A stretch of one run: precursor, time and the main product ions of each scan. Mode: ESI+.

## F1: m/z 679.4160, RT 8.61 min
moz:679.418; rel:100
moz:325.187; rel:19
moz:677.411; rel:18
moz:536.479; rel:15
moz:644.159; rel:13
moz:300.046; rel:13
moz:236.023; rel:13
moz:676.432; rel:13
moz:529.295; rel:12
moz:324.180; rel:12
moz:379.243; rel:12
moz:288.129; rel:12
moz:191.092; rel:12
moz:352.165; rel:12
moz:576.815; rel:12
moz:130.158; rel:11
moz:209.075; rel:11
moz:451.236; rel:11

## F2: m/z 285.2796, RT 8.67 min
moz:175.063; rel:100
moz:186.056; rel:62
moz:146.063; rel:26
moz:201.077; rel:20
moz:188.074; rel:18
moz:89.061; rel:14
moz:189.076; rel:14
moz:280.990; rel:14
moz:95.088; rel:12
moz:147.066; rel:12
moz:150.021; rel:12
moz:200.069; rel:11
moz:170.064; rel:11
moz:187.060; rel:11
moz:190.081; rel:11
moz:242.276; rel:11
moz:150.062; rel:10
moz:264.740; rel:10

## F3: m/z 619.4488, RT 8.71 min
moz:617.225; rel:100
moz:395.274; rel:86
moz:108.085; rel:81
moz:175.132; rel:81
moz:124.078; rel:76
moz:140.067; rel:74
moz:616.588; rel:74
moz:144.078; rel:73
moz:205.153; rel:73
moz:274.093; rel:73
moz:233.175; rel:72
moz:133.088; rel:71
moz:273.206; rel:71
moz:85.119; rel:68
moz:137.106; rel:66
moz:387.130; rel:66
moz:379.273; rel:65
moz:168.007; rel:64

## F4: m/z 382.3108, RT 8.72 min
moz:382.308; rel:100
moz:172.075; rel:24
moz:159.068; rel:20
moz:324.323; rel:9
moz:186.093; rel:5
moz:214.122; rel:4
moz:173.076; rel:4
moz:338.256; rel:4
moz:256.170; rel:4
moz:270.189; rel:4
moz:319.117; rel:4
moz:190.156; rel:4
moz:130.076; rel:4
moz:284.197; rel:4
moz:258.217; rel:3
moz:255.150; rel:3
moz:324.111; rel:3
moz:257.164; rel:3

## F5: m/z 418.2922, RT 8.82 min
moz:418.293; rel:100
moz:306.168; rel:24
moz:120.113; rel:15
moz:304.150; rel:15
moz:135.001; rel:14
moz:399.355; rel:14
moz:112.126; rel:13
moz:171.140; rel:13
moz:359.161; rel:12
moz:149.024; rel:11
moz:235.089; rel:11
moz:283.270; rel:11
moz:84.087; rel:11
moz:176.063; rel:11
moz:85.082; rel:10
moz:182.099; rel:10
moz:110.104; rel:10
moz:121.100; rel:10

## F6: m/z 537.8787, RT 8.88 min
moz:283.261; rel:100
moz:133.086; rel:76
moz:284.270; rel:74
moz:536.323; rel:74
moz:535.321; rel:57
moz:117.090; rel:52
moz:213.072; rel:51
moz:144.075; rel:45
moz:477.323; rel:43
moz:102.068; rel:40
moz:355.075; rel:40
moz:208.039; rel:38
moz:146.095; rel:37
moz:176.050; rel:36
moz:265.076; rel:36
moz:109.103; rel:36
moz:281.126; rel:35
moz:282.848; rel:35

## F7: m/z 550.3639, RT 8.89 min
moz:550.361; rel:100
moz:314.210; rel:88
moz:355.066; rel:50
moz:371.099; rel:40
moz:315.210; rel:39
moz:244.133; rel:30
moz:378.227; rel:26
moz:311.250; rel:23
moz:117.095; rel:22
moz:223.062; rel:22
moz:548.354; rel:20
moz:87.046; rel:20
moz:493.321; rel:19
moz:297.082; rel:19
moz:323.176; rel:17
moz:388.842; rel:17
moz:435.284; rel:16
moz:229.138; rel:16

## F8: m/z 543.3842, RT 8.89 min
moz:543.385; rel:100
moz:110.106; rel:12
moz:197.076; rel:11
moz:256.269; rel:11
moz:540.848; rel:11
moz:353.270; rel:11
moz:284.284; rel:10
moz:324.224; rel:10
moz:128.075; rel:9
moz:156.950; rel:9
moz:339.119; rel:9
moz:254.164; rel:9
moz:434.254; rel:9
moz:507.439; rel:9
moz:540.541; rel:9
moz:286.851; rel:9
moz:310.087; rel:9
moz:118.087; rel:9

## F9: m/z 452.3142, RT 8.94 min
moz:283.262; rel:100
moz:284.266; rel:44
moz:188.072; rel:24
moz:452.313; rel:19
moz:103.054; rel:17
moz:227.147; rel:16
moz:174.143; rel:15
moz:234.130; rel:15
moz:283.313; rel:15
moz:123.117; rel:14
moz:367.257; rel:13
moz:172.818; rel:13
moz:184.065; rel:13
moz:256.282; rel:12
moz:435.228; rel:12
moz:250.224; rel:12
moz:282.863; rel:12
moz:271.215; rel:12

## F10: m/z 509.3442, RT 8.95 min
moz:509.348; rel:100
moz:367.243; rel:34
moz:266.137; rel:29
moz:335.222; rel:27
moz:248.128; rel:25
moz:440.306; rel:24
moz:321.202; rel:23
moz:339.215; rel:23
moz:175.107; rel:20
moz:507.330; rel:20
moz:353.225; rel:18
moz:211.086; rel:18
moz:330.264; rel:16
moz:311.292; rel:16
moz:353.715; rel:16
moz:133.082; rel:15
moz:349.230; rel:15
moz:123.134; rel:15

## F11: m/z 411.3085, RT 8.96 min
moz:411.309; rel:100
moz:175.089; rel:12
moz:299.258; rel:10
moz:84.082; rel:9
moz:278.114; rel:8
moz:95.087; rel:8
moz:107.086; rel:8
moz:149.064; rel:8
moz:184.151; rel:7
moz:154.092; rel:7
moz:201.974; rel:7
moz:239.202; rel:7
moz:267.197; rel:7
moz:121.072; rel:7
moz:158.989; rel:7
moz:179.120; rel:7
moz:96.008; rel:6
moz:109.051; rel:6

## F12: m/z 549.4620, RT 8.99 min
moz:325.247; rel:100
moz:549.464; rel:47
moz:314.213; rel:44
moz:308.221; rel:41
moz:195.137; rel:26
moz:326.251; rel:26
moz:378.225; rel:18
moz:435.262; rel:18
moz:546.380; rel:15
moz:437.211; rel:15
moz:377.182; rel:14
moz:290.213; rel:14
moz:547.381; rel:13
moz:313.319; rel:13
moz:315.216; rel:12
moz:504.461; rel:12
moz:379.235; rel:11
moz:332.221; rel:11

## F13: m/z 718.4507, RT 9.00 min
moz:718.446; rel:100
moz:658.425; rel:33
moz:546.295; rel:17
moz:606.326; rel:13
moz:716.429; rel:12
moz:659.429; rel:10
moz:482.358; rel:9
moz:715.446; rel:9
moz:393.298; rel:9
moz:598.404; rel:9
moz:716.563; rel:9
moz:603.323; rel:8
moz:716.505; rel:8
moz:716.462; rel:8
moz:108.090; rel:8
moz:335.257; rel:8
moz:371.159; rel:8
moz:547.308; rel:8

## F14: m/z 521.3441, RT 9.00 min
moz:521.343; rel:100
moz:379.243; rel:60
moz:307.185; rel:29
moz:380.248; rel:26
moz:351.217; rel:15
moz:237.144; rel:14
moz:183.100; rel:11
moz:243.136; rel:10
moz:361.235; rel:10
moz:519.310; rel:9
moz:165.095; rel:9
moz:519.401; rel:9
moz:163.119; rel:9
moz:264.118; rel:8
moz:519.260; rel:8
moz:518.348; rel:7
moz:162.130; rel:7
moz:142.954; rel:7

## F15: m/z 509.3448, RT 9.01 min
moz:509.345; rel:100
moz:339.213; rel:48
moz:367.246; rel:29
moz:322.208; rel:18
moz:335.214; rel:18
moz:248.127; rel:17
moz:202.121; rel:15
moz:204.109; rel:15
moz:266.144; rel:13
moz:381.257; rel:13
moz:64.893; rel:12
moz:283.260; rel:12
moz:125.145; rel:12
moz:363.264; rel:11
moz:266.798; rel:10
moz:248.151; rel:9
moz:164.919; rel:9
moz:220.129; rel:9

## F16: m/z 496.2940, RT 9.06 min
moz:496.296; rel:100
moz:494.556; rel:24
moz:143.104; rel:22
moz:307.185; rel:21
moz:126.041; rel:14
moz:153.055; rel:13
moz:331.182; rel:13
moz:227.162; rel:13
moz:253.116; rel:13
moz:190.085; rel:13
moz:137.130; rel:13
moz:197.085; rel:12
moz:181.078; rel:12
moz:271.078; rel:12
moz:177.191; rel:12
moz:327.337; rel:12
moz:87.044; rel:12
moz:237.105; rel:12

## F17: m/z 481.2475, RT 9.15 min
moz:481.247; rel:100
moz:131.084; rel:10
moz:426.191; rel:9
moz:478.325; rel:9
moz:275.088; rel:8
moz:235.057; rel:8
moz:425.189; rel:8
moz:139.114; rel:8
moz:93.073; rel:7
moz:109.105; rel:6
moz:331.164; rel:6
moz:367.173; rel:6
moz:182.161; rel:6
moz:309.185; rel:6
moz:185.064; rel:6
moz:367.760; rel:6
moz:399.351; rel:6
moz:417.273; rel:5

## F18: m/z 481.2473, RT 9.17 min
moz:481.248; rel:100
moz:425.186; rel:25
moz:275.087; rel:10
moz:137.137; rel:9
moz:171.081; rel:8
moz:363.161; rel:7
moz:426.180; rel:7
moz:479.328; rel:6
moz:221.127; rel:5
moz:159.084; rel:5
moz:201.206; rel:5
moz:48.999; rel:5
moz:206.114; rel:5
moz:94.028; rel:5
moz:389.253; rel:5
moz:125.032; rel:5
moz:366.233; rel:5
moz:423.199; rel:5

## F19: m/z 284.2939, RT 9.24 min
moz:186.054; rel:100
moz:175.061; rel:73
moz:284.294; rel:54
moz:188.069; rel:31
moz:200.072; rel:25
moz:146.058; rel:24
moz:187.055; rel:19
moz:202.087; rel:13
moz:147.065; rel:11
moz:102.092; rel:11
moz:82.894; rel:11
moz:132.079; rel:10
moz:95.076; rel:9
moz:130.126; rel:9
moz:214.214; rel:9
moz:174.060; rel:9
moz:100.079; rel:9
moz:118.066; rel:9

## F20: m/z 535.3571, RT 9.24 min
moz:535.362; rel:100
moz:213.073; rel:95
moz:477.317; rel:82
moz:393.254; rel:81
moz:307.182; rel:78
moz:193.053; rel:63
moz:149.061; rel:44
moz:195.064; rel:44
moz:211.060; rel:41
moz:214.079; rel:40
moz:236.127; rel:39
moz:325.193; rel:36
moz:423.200; rel:35
moz:282.281; rel:34
moz:165.060; rel:33
moz:167.068; rel:32
moz:254.138; rel:29
moz:321.202; rel:29

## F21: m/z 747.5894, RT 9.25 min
moz:747.588; rel:100
moz:386.243; rel:30
moz:744.449; rel:27
moz:521.302; rel:24
moz:387.227; rel:21
moz:745.621; rel:20
moz:745.455; rel:20
moz:391.318; rel:19
moz:101.060; rel:18
moz:185.086; rel:18
moz:435.303; rel:18
moz:183.211; rel:17
moz:207.099; rel:16
moz:586.407; rel:16
moz:235.867; rel:16
moz:286.137; rel:16
moz:745.263; rel:16
moz:375.230; rel:16

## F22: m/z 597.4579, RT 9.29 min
moz:597.458; rel:100
moz:595.383; rel:40
moz:87.044; rel:28
moz:127.155; rel:19
moz:288.197; rel:19
moz:335.264; rel:19
moz:191.155; rel:18
moz:301.118; rel:18
moz:258.154; rel:18
moz:243.143; rel:17
moz:161.023; rel:16
moz:379.209; rel:15
moz:251.209; rel:15
moz:346.240; rel:15
moz:559.397; rel:15
moz:234.115; rel:15
moz:579.558; rel:15
moz:311.173; rel:15

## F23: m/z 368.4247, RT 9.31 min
moz:368.423; rel:100
moz:324.323; rel:14
moz:325.329; rel:9
moz:91.056; rel:5
moz:283.263; rel:5
moz:184.190; rel:5
moz:268.264; rel:5
moz:200.150; rel:5
moz:111.112; rel:4
moz:249.165; rel:4
moz:324.165; rel:4
moz:256.257; rel:4
moz:288.844; rel:4
moz:183.187; rel:4
moz:184.918; rel:4
moz:273.236; rel:4
moz:341.327; rel:4
moz:73.956; rel:4

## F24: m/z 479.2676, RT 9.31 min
moz:479.267; rel:100
moz:272.199; rel:20
moz:165.952; rel:14
moz:167.091; rel:14
moz:235.175; rel:13
moz:242.186; rel:13
moz:255.277; rel:13
moz:477.459; rel:13
moz:477.323; rel:12
moz:113.101; rel:12
moz:141.076; rel:12
moz:227.171; rel:12
moz:268.043; rel:12
moz:381.208; rel:12
moz:97.061; rel:11
moz:138.056; rel:11
moz:272.126; rel:11
moz:393.201; rel:11

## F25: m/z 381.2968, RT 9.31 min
moz:214.253; rel:100
moz:123.086; rel:28
moz:203.916; rel:24
moz:215.257; rel:22
moz:131.033; rel:21
moz:259.029; rel:20
moz:349.726; rel:20
moz:109.097; rel:20
moz:151.035; rel:19
moz:79.055; rel:19
moz:335.377; rel:18
moz:343.224; rel:18
moz:124.113; rel:17
moz:135.114; rel:16
moz:325.304; rel:16
moz:232.072; rel:15
moz:232.094; rel:15
moz:323.328; rel:15

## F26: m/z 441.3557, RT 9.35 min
moz:441.351; rel:100
moz:439.509; rel:29
moz:166.089; rel:27
moz:120.081; rel:24
moz:183.179; rel:22
moz:328.181; rel:21
moz:102.057; rel:17
moz:256.120; rel:17
moz:138.105; rel:16
moz:223.091; rel:16
moz:110.037; rel:15
moz:405.373; rel:15
moz:125.022; rel:15
moz:295.224; rel:15
moz:169.047; rel:14
moz:281.112; rel:14
moz:93.032; rel:14
moz:130.167; rel:14

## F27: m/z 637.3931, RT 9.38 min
moz:211.096; rel:100
moz:637.389; rel:84
moz:635.376; rel:70
moz:209.079; rel:45
moz:463.236; rel:26
moz:525.263; rel:26
moz:251.094; rel:23
moz:635.489; rel:20
moz:555.431; rel:19
moz:577.362; rel:18
moz:269.099; rel:17
moz:272.115; rel:16
moz:210.081; rel:16
moz:523.249; rel:16
moz:495.434; rel:15
moz:334.160; rel:15
moz:593.432; rel:14
moz:149.121; rel:14

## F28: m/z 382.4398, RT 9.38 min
moz:382.439; rel:100
moz:214.251; rel:46
moz:91.056; rel:19
moz:324.328; rel:17
moz:213.235; rel:16
moz:107.082; rel:12
moz:225.900; rel:11
moz:95.010; rel:11
moz:205.201; rel:11
moz:130.067; rel:11
moz:239.234; rel:11
moz:95.084; rel:10
moz:149.130; rel:10
moz:109.103; rel:10
moz:214.008; rel:10
moz:324.147; rel:9
moz:241.268; rel:9
moz:212.200; rel:8

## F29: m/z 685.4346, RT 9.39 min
moz:685.434; rel:100
moz:117.095; rel:26
moz:683.415; rel:18
moz:162.138; rel:17
moz:391.201; rel:16
moz:177.112; rel:16
moz:447.204; rel:16
moz:665.473; rel:15
moz:404.344; rel:15
moz:227.171; rel:15
moz:422.749; rel:15
moz:238.117; rel:15
moz:485.252; rel:15
moz:133.084; rel:14
moz:621.414; rel:14
moz:82.948; rel:14
moz:353.184; rel:14
moz:523.365; rel:14

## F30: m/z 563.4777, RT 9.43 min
moz:325.248; rel:100
moz:563.478; rel:34
moz:308.224; rel:34
moz:310.309; rel:25
moz:504.363; rel:21
moz:452.260; rel:15
moz:482.382; rel:12
moz:135.080; rel:11
moz:326.250; rel:11
moz:392.248; rel:10
moz:282.279; rel:9
moz:327.254; rel:8
moz:370.257; rel:7
moz:371.256; rel:7
moz:311.315; rel:7
moz:525.331; rel:7
moz:309.227; rel:7
moz:327.338; rel:7

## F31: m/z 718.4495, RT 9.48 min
moz:718.447; rel:100
moz:658.425; rel:25
moz:117.091; rel:17
moz:334.162; rel:16
moz:716.440; rel:15
moz:551.355; rel:15
moz:656.399; rel:14
moz:659.419; rel:12
moz:233.175; rel:11
moz:621.398; rel:9
moz:306.181; rel:9
moz:175.134; rel:9
moz:269.111; rel:8
moz:715.456; rel:8
moz:673.438; rel:8
moz:87.043; rel:7
moz:131.035; rel:7
moz:422.233; rel:7

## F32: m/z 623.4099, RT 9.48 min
moz:623.409; rel:100
moz:308.152; rel:63
moz:453.269; rel:43
moz:321.201; rel:32
moz:621.417; rel:32
moz:463.303; rel:31
moz:475.986; rel:30
moz:223.095; rel:29
moz:540.004; rel:26
moz:311.290; rel:25
moz:621.306; rel:25
moz:87.047; rel:24
moz:266.140; rel:23
moz:260.161; rel:22
moz:311.187; rel:22
moz:477.315; rel:21
moz:524.411; rel:20
moz:204.971; rel:19

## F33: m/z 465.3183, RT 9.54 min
moz:465.317; rel:100
moz:463.299; rel:50
moz:198.967; rel:25
moz:353.189; rel:24
moz:254.249; rel:22
moz:141.055; rel:13
moz:188.144; rel:12
moz:163.154; rel:11
moz:403.173; rel:11
moz:283.259; rel:11
moz:91.058; rel:10
moz:235.977; rel:10
moz:463.372; rel:10
moz:305.240; rel:10
moz:151.142; rel:10
moz:327.279; rel:10
moz:403.289; rel:10
moz:113.065; rel:9

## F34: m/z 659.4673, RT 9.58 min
moz:659.470; rel:100
moz:495.266; rel:59
moz:607.389; rel:47
moz:551.324; rel:39
moz:439.196; rel:23
moz:115.080; rel:19
moz:238.077; rel:18
moz:263.147; rel:17
moz:341.165; rel:17
moz:313.204; rel:17
moz:479.242; rel:17
moz:656.438; rel:17
moz:268.093; rel:16
moz:363.165; rel:16
moz:491.271; rel:16
moz:464.276; rel:16
moz:261.174; rel:15
moz:528.389; rel:15

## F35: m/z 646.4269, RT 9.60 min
moz:646.427; rel:100
moz:130.158; rel:28
moz:403.205; rel:27
moz:586.405; rel:18
moz:534.307; rel:17
moz:644.411; rel:17
moz:459.268; rel:16
moz:262.145; rel:15
moz:283.117; rel:15
moz:234.150; rel:12
moz:205.084; rel:10
moz:263.146; rel:9
moz:515.326; rel:9
moz:459.324; rel:8
moz:280.152; rel:8
moz:475.271; rel:8
moz:404.205; rel:8
moz:241.107; rel:8

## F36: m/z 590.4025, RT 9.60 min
moz:590.402; rel:100
moz:478.275; rel:31
moz:177.089; rel:22
moz:422.209; rel:16
moz:310.311; rel:16
moz:366.149; rel:15
moz:479.287; rel:15
moz:109.105; rel:14
moz:282.283; rel:14
moz:403.241; rel:13
moz:222.124; rel:12
moz:563.410; rel:11
moz:193.116; rel:11
moz:381.188; rel:11
moz:545.510; rel:11
moz:452.228; rel:11
moz:246.134; rel:11
moz:406.248; rel:11

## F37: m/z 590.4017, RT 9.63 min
moz:590.400; rel:100
moz:479.257; rel:35
moz:478.274; rel:32
moz:588.548; rel:23
moz:193.116; rel:20
moz:177.089; rel:18
moz:587.466; rel:18
moz:311.183; rel:16
moz:279.196; rel:15
moz:555.430; rel:15
moz:186.080; rel:14
moz:367.321; rel:14
moz:535.343; rel:14
moz:333.243; rel:14
moz:123.039; rel:14
moz:278.170; rel:14
moz:238.150; rel:13
moz:97.114; rel:13

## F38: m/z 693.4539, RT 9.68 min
moz:693.453; rel:100
moz:211.091; rel:21
moz:505.349; rel:17
moz:691.521; rel:15
moz:691.449; rel:15
moz:345.216; rel:8
moz:350.201; rel:8
moz:506.349; rel:7
moz:438.201; rel:7
moz:437.208; rel:7
moz:419.350; rel:6
moz:229.129; rel:6
moz:495.299; rel:6
moz:181.083; rel:6
moz:479.258; rel:6
moz:102.093; rel:5
moz:377.195; rel:5
moz:143.109; rel:5

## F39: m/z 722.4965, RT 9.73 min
moz:685.435; rel:100
moz:607.389; rel:44
moz:551.326; rel:38
moz:663.454; rel:30
moz:495.266; rel:30
moz:608.391; rel:22
moz:664.454; rel:21
moz:686.440; rel:17
moz:552.328; rel:14
moz:496.264; rel:13
moz:361.208; rel:11
moz:665.454; rel:8
moz:685.551; rel:6
moz:362.216; rel:6
moz:295.174; rel:6
moz:609.399; rel:5
moz:315.201; rel:5
moz:552.392; rel:5

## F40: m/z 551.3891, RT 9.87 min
moz:551.383; rel:100
moz:413.265; rel:40
moz:389.261; rel:28
moz:202.123; rel:24
moz:549.376; rel:20
moz:161.023; rel:19
moz:409.287; rel:19
moz:353.240; rel:18
moz:414.263; rel:18
moz:234.106; rel:18
moz:236.127; rel:18
moz:250.139; rel:17
moz:175.117; rel:17
moz:335.226; rel:17
moz:147.130; rel:16
moz:87.048; rel:15
moz:191.108; rel:14
moz:253.132; rel:14

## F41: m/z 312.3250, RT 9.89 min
moz:175.063; rel:100
moz:312.324; rel:50
moz:188.070; rel:48
moz:202.089; rel:25
moz:147.066; rel:24
moz:146.062; rel:21
moz:176.065; rel:20
moz:189.073; rel:20
moz:102.093; rel:18
moz:103.102; rel:17
moz:84.047; rel:17
moz:199.984; rel:17
moz:200.066; rel:16
moz:227.090; rel:16
moz:105.075; rel:15
moz:117.061; rel:15
moz:174.048; rel:15
moz:88.076; rel:14

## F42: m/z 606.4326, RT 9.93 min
moz:606.431; rel:100
moz:322.165; rel:43
moz:276.160; rel:39
moz:277.161; rel:33
moz:325.200; rel:25
moz:258.147; rel:22
moz:604.418; rel:22
moz:235.134; rel:21
moz:336.180; rel:21
moz:259.160; rel:21
moz:434.291; rel:20
moz:190.121; rel:20
moz:217.123; rel:19
moz:364.198; rel:18
moz:121.060; rel:16
moz:492.343; rel:16
moz:382.186; rel:15
moz:196.979; rel:14

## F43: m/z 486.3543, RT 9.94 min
moz:486.352; rel:100
moz:374.226; rel:67
moz:375.227; rel:34
moz:377.190; rel:33
moz:262.102; rel:33
moz:283.264; rel:24
moz:317.135; rel:24
moz:321.122; rel:21
moz:209.158; rel:17
moz:169.101; rel:16
moz:95.083; rel:15
moz:448.065; rel:15
moz:196.128; rel:15
moz:303.125; rel:15
moz:379.804; rel:15
moz:142.928; rel:14
moz:319.258; rel:14
moz:483.313; rel:13

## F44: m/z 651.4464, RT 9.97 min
moz:651.449; rel:100
moz:649.420; rel:44
moz:648.421; rel:43
moz:523.364; rel:28
moz:199.141; rel:28
moz:426.208; rel:25
moz:307.182; rel:24
moz:367.242; rel:22
moz:80.951; rel:19
moz:231.156; rel:19
moz:111.124; rel:17
moz:287.193; rel:17
moz:538.339; rel:16
moz:589.212; rel:16
moz:349.228; rel:16
moz:225.115; rel:15
moz:539.341; rel:15
moz:336.219; rel:15

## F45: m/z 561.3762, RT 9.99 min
moz:561.372; rel:100
moz:559.382; rel:51
moz:237.112; rel:30
moz:559.466; rel:26
moz:223.058; rel:20
moz:449.248; rel:18
moz:559.518; rel:16
moz:559.424; rel:15
moz:197.065; rel:14
moz:558.438; rel:14
moz:251.903; rel:13
moz:310.302; rel:13
moz:558.043; rel:12
moz:198.082; rel:11
moz:208.142; rel:11
moz:311.292; rel:11
moz:319.102; rel:11
moz:474.348; rel:11

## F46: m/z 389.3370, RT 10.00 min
moz:149.024; rel:100
moz:121.025; rel:21
moz:149.162; rel:15
moz:150.027; rel:15
moz:387.187; rel:14
moz:387.234; rel:13
moz:122.031; rel:12
moz:134.074; rel:12
moz:223.109; rel:12
moz:137.133; rel:11
moz:167.999; rel:11
moz:341.188; rel:11
moz:374.188; rel:11
moz:225.067; rel:11
moz:160.073; rel:10
moz:167.031; rel:10
moz:181.121; rel:10
moz:306.161; rel:9

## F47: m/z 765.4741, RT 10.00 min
moz:765.474; rel:100
moz:101.071; rel:20
moz:117.095; rel:20
moz:705.447; rel:19
moz:283.120; rel:18
moz:339.176; rel:17
moz:763.461; rel:17
moz:284.114; rel:17
moz:763.652; rel:15
moz:388.243; rel:14
moz:551.331; rel:13
moz:271.193; rel:12
moz:477.314; rel:12
moz:132.104; rel:12
moz:411.163; rel:12
moz:228.140; rel:11
moz:247.098; rel:11
moz:265.108; rel:11

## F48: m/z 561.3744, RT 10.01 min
moz:561.370; rel:100
moz:237.110; rel:60
moz:559.382; rel:42
moz:449.248; rel:23
moz:218.119; rel:22
moz:559.520; rel:21
moz:559.466; rel:21
moz:558.437; rel:20
moz:450.250; rel:18
moz:515.328; rel:17
moz:161.063; rel:15
moz:258.108; rel:14
moz:389.233; rel:14
moz:239.125; rel:14
moz:339.141; rel:14
moz:488.295; rel:14
moz:217.121; rel:14
moz:260.160; rel:14

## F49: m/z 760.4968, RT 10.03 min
moz:760.492; rel:100
moz:758.509; rel:28
moz:117.092; rel:22
moz:757.840; rel:21
moz:283.115; rel:20
moz:115.078; rel:20
moz:757.491; rel:20
moz:699.483; rel:18
moz:281.098; rel:17
moz:260.159; rel:16
moz:293.171; rel:16
moz:478.310; rel:16
moz:298.275; rel:15
moz:701.474; rel:14
moz:175.133; rel:14
moz:283.169; rel:13
moz:101.070; rel:12
moz:421.262; rel:12

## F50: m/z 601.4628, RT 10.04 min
moz:601.466; rel:100
moz:599.452; rel:15
moz:237.113; rel:15
moz:332.195; rel:13
moz:184.108; rel:12
moz:228.137; rel:10
moz:329.184; rel:10
moz:179.003; rel:10
moz:340.776; rel:10
moz:273.245; rel:10
moz:599.508; rel:9
moz:395.977; rel:9
moz:470.352; rel:9
moz:509.308; rel:9
moz:554.864; rel:9
moz:227.051; rel:9
moz:378.318; rel:9
moz:574.445; rel:9

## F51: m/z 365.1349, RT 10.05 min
moz:182.136; rel:100
moz:330.177; rel:91
moz:335.184; rel:81
moz:91.056; rel:80
moz:363.208; rel:80
moz:166.169; rel:79
moz:94.051; rel:74
moz:243.146; rel:74
moz:349.331; rel:72
moz:168.089; rel:70
moz:154.077; rel:68
moz:183.181; rel:68
moz:93.090; rel:66
moz:86.095; rel:65
moz:149.016; rel:64
moz:277.147; rel:64
moz:173.097; rel:61
moz:211.086; rel:57

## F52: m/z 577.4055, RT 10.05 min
moz:577.405; rel:100
moz:407.275; rel:43
moz:363.247; rel:25
moz:237.143; rel:15
moz:408.279; rel:13
moz:379.255; rel:11
moz:575.448; rel:10
moz:574.434; rel:9
moz:575.413; rel:8
moz:575.492; rel:7
moz:574.416; rel:7
moz:182.837; rel:7
moz:309.221; rel:6
moz:209.757; rel:6
moz:459.409; rel:6
moz:166.051; rel:5
moz:389.265; rel:5
moz:393.255; rel:5

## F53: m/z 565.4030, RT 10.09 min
moz:563.384; rel:100
moz:565.401; rel:62
moz:349.237; rel:47
moz:407.280; rel:40
moz:335.223; rel:28
moz:563.507; rel:24
moz:562.363; rel:21
moz:135.112; rel:21
moz:275.333; rel:20
moz:378.248; rel:20
moz:233.227; rel:19
moz:282.270; rel:19
moz:380.241; rel:19
moz:391.283; rel:18
moz:121.122; rel:18
moz:286.174; rel:18
moz:195.125; rel:17
moz:309.320; rel:17

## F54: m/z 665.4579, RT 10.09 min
moz:551.327; rel:100
moz:495.263; rel:87
moz:607.390; rel:62
moz:552.329; rel:52
moz:496.267; rel:37
moz:608.395; rel:31
moz:439.202; rel:28
moz:663.459; rel:23
moz:553.331; rel:15
moz:439.258; rel:12
moz:523.470; rel:12
moz:383.135; rel:11
moz:524.490; rel:10
moz:662.441; rel:9
moz:440.201; rel:9
moz:233.169; rel:9
moz:441.211; rel:9
moz:665.456; rel:8

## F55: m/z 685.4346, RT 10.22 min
moz:685.436; rel:100
moz:308.150; rel:20
moz:683.436; rel:16
moz:576.350; rel:7
moz:309.153; rel:7
moz:115.080; rel:5
moz:290.136; rel:5
moz:609.386; rel:5
moz:234.151; rel:4
moz:251.093; rel:4
moz:272.130; rel:4
moz:574.339; rel:4
moz:464.227; rel:4
moz:497.269; rel:3
moz:139.156; rel:3
moz:365.225; rel:3
moz:325.162; rel:3
moz:385.232; rel:3

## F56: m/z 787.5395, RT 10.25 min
moz:787.537; rel:100
moz:184.070; rel:21
moz:727.527; rel:18
moz:785.521; rel:18
moz:705.551; rel:16
moz:311.114; rel:14
moz:728.525; rel:12
moz:312.127; rel:11
moz:487.318; rel:11
moz:145.852; rel:11
moz:261.174; rel:11
moz:116.867; rel:10
moz:593.519; rel:10
moz:186.123; rel:10
moz:340.743; rel:10
moz:365.130; rel:10
moz:274.209; rel:9
moz:157.184; rel:9

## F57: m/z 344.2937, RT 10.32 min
moz:344.294; rel:100
moz:328.259; rel:33
moz:329.271; rel:32
moz:342.242; rel:15
moz:273.160; rel:15
moz:158.060; rel:13
moz:159.067; rel:13
moz:270.152; rel:13
moz:159.860; rel:12
moz:312.191; rel:12
moz:174.088; rel:12
moz:268.147; rel:12
moz:175.065; rel:12
moz:230.150; rel:12
moz:188.111; rel:11
moz:300.194; rel:11
moz:186.050; rel:11
moz:320.005; rel:11

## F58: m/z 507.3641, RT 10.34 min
moz:507.363; rel:100
moz:395.244; rel:34
moz:505.332; rel:19
moz:76.091; rel:12
moz:142.060; rel:12
moz:186.088; rel:12
moz:169.155; rel:12
moz:283.108; rel:12
moz:396.230; rel:12
moz:355.081; rel:11
moz:109.109; rel:11
moz:181.081; rel:11
moz:105.027; rel:10
moz:124.047; rel:10
moz:281.098; rel:10
moz:393.241; rel:10
moz:149.021; rel:10
moz:163.076; rel:10

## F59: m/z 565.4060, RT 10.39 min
moz:565.405; rel:100
moz:377.263; rel:85
moz:282.279; rel:38
moz:381.260; rel:28
moz:349.227; rel:28
moz:360.254; rel:16
moz:310.325; rel:16
moz:563.375; rel:15
moz:307.059; rel:14
moz:117.091; rel:13
moz:61.919; rel:12
moz:551.474; rel:12
moz:207.136; rel:11
moz:455.239; rel:11
moz:563.490; rel:11
moz:81.017; rel:11
moz:183.060; rel:11
moz:382.267; rel:11

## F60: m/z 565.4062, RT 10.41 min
moz:565.402; rel:100
moz:381.257; rel:46
moz:310.307; rel:30
moz:282.281; rel:26
moz:377.269; rel:21
moz:563.378; rel:19
moz:349.233; rel:19
moz:149.133; rel:18
moz:563.589; rel:17
moz:364.178; rel:15
moz:562.331; rel:14
moz:307.107; rel:13
moz:437.229; rel:13
moz:119.091; rel:11
moz:309.282; rel:11
moz:420.234; rel:11
moz:363.169; rel:11
moz:115.078; rel:10

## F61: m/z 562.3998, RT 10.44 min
moz:363.169; rel:100
moz:364.172; rel:72
moz:307.111; rel:68
moz:419.236; rel:49
moz:420.238; rel:41
moz:560.389; rel:36
moz:559.372; rel:32
moz:559.521; rel:24
moz:185.153; rel:21
moz:308.112; rel:21
moz:251.044; rel:19
moz:282.278; rel:19
moz:310.305; rel:18
moz:515.335; rel:18
moz:559.424; rel:17
moz:381.260; rel:17
moz:515.306; rel:16
moz:327.329; rel:16

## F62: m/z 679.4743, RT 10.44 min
moz:679.475; rel:100
moz:345.182; rel:47
moz:677.406; rel:45
moz:677.482; rel:37
moz:664.442; rel:33
moz:233.183; rel:32
moz:419.248; rel:27
moz:676.454; rel:27
moz:206.145; rel:26
moz:186.122; rel:26
moz:255.158; rel:25
moz:607.394; rel:24
moz:286.180; rel:23
moz:291.222; rel:22
moz:117.092; rel:22
moz:675.938; rel:21
moz:308.150; rel:21
moz:364.210; rel:21

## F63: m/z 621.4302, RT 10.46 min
moz:621.431; rel:100
moz:619.367; rel:75
moz:619.435; rel:63
moz:347.265; rel:17
moz:371.256; rel:16
moz:618.433; rel:16
moz:455.218; rel:15
moz:575.130; rel:15
moz:195.100; rel:15
moz:293.209; rel:15
moz:563.455; rel:15
moz:249.140; rel:15
moz:336.175; rel:15
moz:431.405; rel:15
moz:619.518; rel:15
moz:206.134; rel:14
moz:213.226; rel:14
moz:618.298; rel:14

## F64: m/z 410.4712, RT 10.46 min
moz:410.473; rel:100
moz:214.255; rel:26
moz:228.233; rel:22
moz:242.289; rel:21
moz:61.091; rel:19
moz:117.061; rel:15
moz:128.141; rel:14
moz:123.061; rel:14
moz:166.093; rel:13
moz:212.237; rel:13
moz:403.988; rel:13
moz:334.344; rel:12
moz:193.192; rel:12
moz:221.239; rel:12
moz:222.186; rel:12
moz:240.910; rel:10
moz:159.117; rel:10
moz:246.930; rel:10

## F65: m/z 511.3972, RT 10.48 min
moz:511.394; rel:100
moz:509.364; rel:35
moz:397.238; rel:24
moz:181.046; rel:22
moz:371.172; rel:19
moz:283.166; rel:18
moz:254.995; rel:17
moz:81.069; rel:16
moz:113.143; rel:16
moz:233.119; rel:15
moz:209.078; rel:15
moz:125.057; rel:15
moz:165.090; rel:15
moz:286.175; rel:15
moz:322.821; rel:15
moz:109.063; rel:15
moz:502.196; rel:15
moz:313.294; rel:14

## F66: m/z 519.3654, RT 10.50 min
moz:519.364; rel:100
moz:517.331; rel:25
moz:517.382; rel:24
moz:407.244; rel:23
moz:307.105; rel:21
moz:363.175; rel:17
moz:415.319; rel:11
moz:460.422; rel:11
moz:516.365; rel:10
moz:461.385; rel:10
moz:213.113; rel:10
moz:172.150; rel:9
moz:110.073; rel:9
moz:123.079; rel:9
moz:181.036; rel:8
moz:503.185; rel:8
moz:311.289; rel:8
moz:517.520; rel:8

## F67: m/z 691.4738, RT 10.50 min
moz:691.474; rel:100
moz:689.459; rel:58
moz:689.503; rel:42
moz:688.474; rel:41
moz:265.159; rel:20
moz:533.671; rel:19
moz:687.463; rel:16
moz:416.214; rel:16
moz:407.268; rel:16
moz:521.348; rel:15
moz:559.388; rel:15
moz:236.182; rel:14
moz:262.147; rel:14
moz:222.095; rel:13
moz:367.295; rel:13
moz:546.278; rel:13
moz:254.101; rel:13
moz:583.382; rel:13

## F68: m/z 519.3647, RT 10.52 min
moz:519.364; rel:100
moz:407.242; rel:32
moz:517.459; rel:18
moz:295.121; rel:16
moz:408.246; rel:16
moz:459.416; rel:10
moz:517.380; rel:10
moz:93.072; rel:9
moz:403.359; rel:8
moz:517.324; rel:8
moz:373.946; rel:7
moz:411.261; rel:7
moz:182.185; rel:7
moz:182.048; rel:7
moz:190.930; rel:7
moz:446.498; rel:7
moz:479.330; rel:7
moz:484.105; rel:7

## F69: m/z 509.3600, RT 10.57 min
moz:509.361; rel:100
moz:507.328; rel:25
moz:256.264; rel:15
moz:398.238; rel:14
moz:397.228; rel:14
moz:491.543; rel:14
moz:507.383; rel:12
moz:121.067; rel:12
moz:209.081; rel:12
moz:156.072; rel:12
moz:228.245; rel:12
moz:507.448; rel:11
moz:263.242; rel:11
moz:80.949; rel:10
moz:441.329; rel:10
moz:177.117; rel:10
moz:351.311; rel:10
moz:176.065; rel:10

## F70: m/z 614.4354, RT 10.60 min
moz:614.435; rel:100
moz:612.409; rel:36
moz:447.307; rel:33
moz:503.318; rel:23
moz:502.312; rel:20
moz:407.271; rel:20
moz:573.302; rel:20
moz:435.414; rel:17
moz:222.082; rel:15
moz:91.058; rel:15
moz:296.191; rel:15
moz:507.349; rel:15
moz:372.165; rel:14
moz:403.281; rel:14
moz:175.143; rel:14
moz:362.317; rel:14
moz:98.070; rel:14
moz:117.093; rel:14

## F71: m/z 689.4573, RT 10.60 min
moz:689.458; rel:100
moz:686.441; rel:38
moz:687.472; rel:32
moz:577.332; rel:17
moz:517.314; rel:14
moz:687.531; rel:14
moz:309.134; rel:14
moz:215.140; rel:12
moz:389.259; rel:12
moz:190.921; rel:12
moz:233.180; rel:12
moz:578.349; rel:12
moz:158.130; rel:12
moz:442.327; rel:12
moz:543.376; rel:12
moz:157.123; rel:11
moz:222.130; rel:11
moz:437.302; rel:11

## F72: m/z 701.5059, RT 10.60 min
moz:701.507; rel:100
moz:589.378; rel:21
moz:117.092; rel:17
moz:459.324; rel:15
moz:157.125; rel:15
moz:291.125; rel:12
moz:699.595; rel:11
moz:698.445; rel:10
moz:167.144; rel:10
moz:244.164; rel:10
moz:505.321; rel:9
moz:692.379; rel:9
moz:699.465; rel:9
moz:589.308; rel:9
moz:217.100; rel:9
moz:259.138; rel:8
moz:342.216; rel:8
moz:590.379; rel:8

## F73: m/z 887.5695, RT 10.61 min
moz:887.567; rel:100
moz:299.255; rel:18
moz:885.542; rel:12
moz:883.591; rel:12
moz:523.463; rel:10
moz:112.053; rel:10
moz:309.174; rel:10
moz:645.339; rel:9
moz:183.146; rel:9
moz:185.121; rel:9
moz:233.172; rel:9
moz:788.729; rel:8
moz:260.166; rel:8
moz:885.613; rel:8
moz:117.089; rel:8
moz:143.106; rel:8
moz:389.249; rel:8
moz:621.430; rel:7

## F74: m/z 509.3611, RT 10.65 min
moz:509.358; rel:100
moz:507.331; rel:35
moz:397.232; rel:26
moz:398.238; rel:22
moz:151.111; rel:20
moz:228.237; rel:20
moz:289.000; rel:20
moz:469.317; rel:19
moz:184.894; rel:17
moz:254.088; rel:17
moz:421.287; rel:16
moz:506.325; rel:16
moz:77.886; rel:16
moz:217.063; rel:16
moz:253.205; rel:16
moz:310.329; rel:15
moz:371.165; rel:15
moz:97.063; rel:15

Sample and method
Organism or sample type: Pseudomonas aeruginosa
Instrument: maXis
Medium: Todd Hewitt agar
Project: ref Bacteria Proteobacteria Gammaproteobacteria Pseudomonadales Pseudomonadaceae Pseudomonas aeruginosa VVP03
